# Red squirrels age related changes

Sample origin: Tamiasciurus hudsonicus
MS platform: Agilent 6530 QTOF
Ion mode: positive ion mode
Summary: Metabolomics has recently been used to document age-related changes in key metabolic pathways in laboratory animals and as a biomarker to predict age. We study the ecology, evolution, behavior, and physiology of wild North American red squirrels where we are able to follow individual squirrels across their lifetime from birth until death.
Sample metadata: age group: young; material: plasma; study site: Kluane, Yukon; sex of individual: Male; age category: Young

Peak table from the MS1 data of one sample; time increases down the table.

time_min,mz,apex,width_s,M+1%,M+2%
22.38,884.531,5.7e3,4,50,-
22.38,357.240,5.3e3,3,-,-
22.38,816.556,4.8e3,4,-,-
22.38,750.448,4.2e3,3,-,-
22.38,864.517,4.2e3,5,59,106
22.38,742.423,4.2e3,3,44,-
22.38,116.986,4.0e3,5,-,-
22.38,552.328,4.0e3,3,-,-
22.38,730.430,3.9e3,4,-,-
22.38,760.438,3.8e3,3,46,-
22.38,556.331,3.6e3,4,-,-
22.38,305.241,3.4e3,3,-,-
22.38,860.566,2.9e3,5,-,-
22.38,143.031,2.9e3,23,-,-
22.38,736.435,2.7e3,5,-,-
22.38,577.322,2.7e3,3,-,-
22.38,411.318,2.7e3,2,-,-
22.38,182.981,2.6e3,5,-,-
22.38,368.426,2.6e3,7,-,-
22.39,704.412,1.7e4,3,39,29
22.39,371.294,1.1e4,3,35,-
22.39,740.412,9.7e3,2,42,-
22.39,690.401,9.2e3,3,36,-
22.39,692.410,9.1e3,3,41,-
22.39,868.527,7.0e3,3,48,-
22.39,668.411,6.1e3,3,46,-
22.39,309.242,4.6e3,3,-,-
22.39,622.371,4.5e3,5,46,-
22.39,714.409,4.5e3,4,-,-
22.39,664.410,4.2e3,4,-,-
22.39,844.536,4.1e3,4,52,108
22.39,363.305,3.7e3,3,-,-
22.39,852.527,3.7e3,3,58,45
22.39,644.381,3.6e3,4,52,-
22.39,758.442,3.5e3,3,-,-
22.39,335.257,3.4e3,3,-,-
22.39,142.990,3.3e3,5,-,-
22.39,674.395,3.3e3,4,-,-
22.39,748.435,3.1e3,5,-,-
22.39,167.013,3.0e3,4,-,-
22.39,820.575,2.9e3,3,-,-
22.39,892.525,2.9e3,4,63,-
22.39,754.428,2.9e3,4,-,-
22.39,752.440,2.8e3,3,-,-
22.39,924.520,2.8e3,4,-,-
22.39,908.527,2.8e3,4,69,-
22.39,851.518,2.6e3,3,-,-
22.40,818.588,1.8e4,4,48,-
22.40,528.323,1.8e4,2,-,-
22.40,682.425,1.7e4,3,37,-
22.40,834.582,1.4e4,3,50,19
22.40,529.338,1.0e4,3,-,-
22.40,658.370,7.1e3,3,40,-
22.40,507.361,4.7e3,2,-,-
22.40,424.360,3.7e3,3,-,-
22.40,612.324,3.5e3,4,-,-
22.40,535.337,3.1e3,3,-,-
22.40,663.407,2.9e3,4,-,-
22.41,473.345,1.7e4,3,26,-
22.41,361.226,9.0e3,2,29,47
22.41,553.324,4.8e3,3,-,-
22.41,543.324,3.8e3,5,36,-
22.41,468.387,3.7e3,3,-,-
22.41,788.989,3.5e3,4,87,-
22.41,562.314,3.0e3,8,-,-
22.41,291.639,2.6e3,4,-,-
22.42,549.316,1.2e4,3,56,-
22.42,290.143,8.4e3,6,-,-
22.42,548.813,6.7e3,4,-,-
22.42,560.313,5.0e3,6,-,-
22.42,809.488,3.1e3,9,-,-
22.42,607.336,2.8e3,3,-,-
22.42,806.506,2.7e3,6,-,-
22.42,533.836,2.7e3,5,-,-
22.43,810.988,1.6e4,4,78,-
22.43,517.372,1.4e4,4,-,-
22.43,805.007,1.3e4,4,46,-
22.43,809.987,5.8e3,3,89,-
22.43,504.340,5.7e3,5,-,-
22.44,354.410,1.3e4,3,28,-
22.44,290.640,1.1e4,6,37,-
22.44,562.396,4.3e3,3,-,-
22.44,556.442,3.5e3,3,-,-
22.45,288.641,1.0e4,7,32,-
22.45,605.423,9.8e3,4,-,-
22.45,780.977,6.8e3,3,45,-
22.45,529.305,6.0e3,2,-,-
22.45,959.606,5.5e3,3,52,-
22.45,529.798,4.2e3,4,-,-
22.45,600.466,3.0e3,3,-,-
22.46,520.321,1.8e4,2,-,-
22.46,259.633,8.9e3,3,-,-
22.46,520.807,8.3e3,4,-,-
22.46,693.472,7.3e3,2,-,-
22.46,842.586,5.6e3,3,62,-
22.46,737.498,5.1e3,3,-,-
22.46,288.142,3.9e3,6,-,-
22.46,607.353,3.5e3,4,-,-
22.47,536.366,5.9e3,3,-,-
22.47,521.333,4.6e3,3,-,-
22.47,792.474,2.9e3,3,-,-
22.48,513.358,1.1e4,5,39,-
22.48,280.264,6.7e3,4,-,-
22.48,638.400,6.5e3,4,39,33
22.48,455.350,5.8e3,2,-,-
22.48,612.330,4.0e3,6,-,-
22.48,825.538,2.8e3,3,-,-
22.49,644.391,1.1e4,3,40,-
22.49,676.419,9.6e3,4,41,-
22.49,752.459,6.4e3,9,48,-
22.49,830.525,5.3e3,6,-,-
22.49,660.390,4.8e3,3,-,-
22.49,267.647,4.5e3,4,-,-
22.49,329.674,4.2e3,3,-,-
22.49,770.457,3.7e3,3,-,-
22.49,602.305,3.1e3,4,-,-
22.49,518.323,1.7e4,5,31,-
22.49,848.512,1.5e4,5,45,-
22.49,826.518,9.7e3,9,45,-
22.49,141.960,8.2e3,14,-,-
22.49,652.416,7.5e3,4,-,-
22.49,766.443,6.1e3,4,56,-
22.49,851.522,5.1e3,12,-,-
22.49,664.416,4.7e3,7,-,-
22.49,924.521,4.3e3,5,-,-
22.49,776.468,4.1e3,6,-,-
22.49,351.252,4.0e3,3,-,-
22.49,654.384,3.7e3,4,47,70
22.49,311.256,3.6e3,4,-,-
22.49,703.426,3.6e3,14,-,-
22.49,829.531,3.2e3,10,-,-
22.49,934.537,3.0e3,13,-,-
22.49,681.436,2.9e3,3,-,-
22.49,686.402,2.8e3,4,58,-
22.49,357.239,2.7e3,2,-,-
22.50,636.391,1.6e4,4,-,-
22.50,730.430,1.5e4,4,42,-
22.50,594.356,1.3e4,4,-,-
22.50,728.442,1.2e4,5,44,-
22.50,658.378,1.1e4,3,38,-
22.50,708.440,1.0e4,9,49,-
22.50,642.375,1.0e4,5,39,-
22.50,308.195,7.6e3,3,-,-
22.50,806.482,6.2e3,6,53,72
22.50,632.384,6.1e3,7,-,-
22.50,326.165,5.0e3,3,-,-
22.50,309.210,4.6e3,2,-,-
22.50,740.436,4.4e3,12,-,-
22.50,469.318,4.2e3,2,-,-
22.50,305.244,3.8e3,9,-,-
22.50,798.460,3.2e3,7,66,-
22.50,871.546,3.2e3,4,-,-
22.50,543.323,3.1e3,6,-,-
22.51,696.425,6.8e3,4,49,65
22.51,438.297,5.8e3,4,-,-
22.51,600.335,4.8e3,5,-,-
22.51,713.433,4.0e3,12,-,-
22.51,388.758,3.0e3,2,-,-
22.51,401.265,2.9e3,3,-,-
22.52,535.331,1.2e4,3,48,-
22.52,283.641,1.1e4,4,38,-
22.52,538.315,9.7e3,2,60,-
22.52,304.154,8.3e3,4,35,-
22.52,777.517,4.6e3,3,-,-
22.52,536.354,4.3e3,2,-,-
22.52,411.211,3.5e3,3,-,-
22.52,305.154,3.5e3,3,-,-
22.52,425.284,2.7e3,2,-,-
22.53,451.792,1.2e4,3,54,-
22.53,337.271,1.2e4,3,-,-
22.53,263.236,1.1e4,3,-,-
22.53,372.311,1.1e4,3,-,-
22.53,197.120,1.1e4,3,-,-
22.53,624.386,9.2e3,3,41,-
22.53,284.640,4.9e3,3,-,-
22.53,460.776,4.7e3,2,-,-
22.53,783.995,4.1e3,2,-,-
22.53,540.317,3.8e3,3,63,-
22.53,605.286,3.2e3,4,-,-
22.53,373.309,2.8e3,3,-,-
22.54,468.309,1.3e4,3,-,-
22.54,365.265,7.6e3,3,-,-
22.54,784.473,4.5e3,5,53,-
22.54,392.331,2.9e3,2,-,-
22.54,638.431,9.3e3,2,-,-
22.54,647.400,9.0e3,3,-,-
22.54,369.346,6.4e3,4,-,-
22.54,278.244,4.0e3,2,-,-
22.55,690.429,1.8e4,4,42,-
22.55,608.391,1.5e4,3,39,13
22.55,637.423,1.0e4,3,-,-
22.55,260.658,5.2e3,3,-,-
22.55,724.430,4.3e3,6,-,-
22.55,791.479,4.0e3,12,-,-
22.55,116.986,3.4e3,14,-,-
22.55,167.012,3.1e3,13,-,-
22.55,415.281,2.6e3,4,-,-
22.56,844.525,1.5e4,5,50,-
22.56,866.519,8.7e3,4,51,-
22.56,333.240,8.6e3,4,-,-
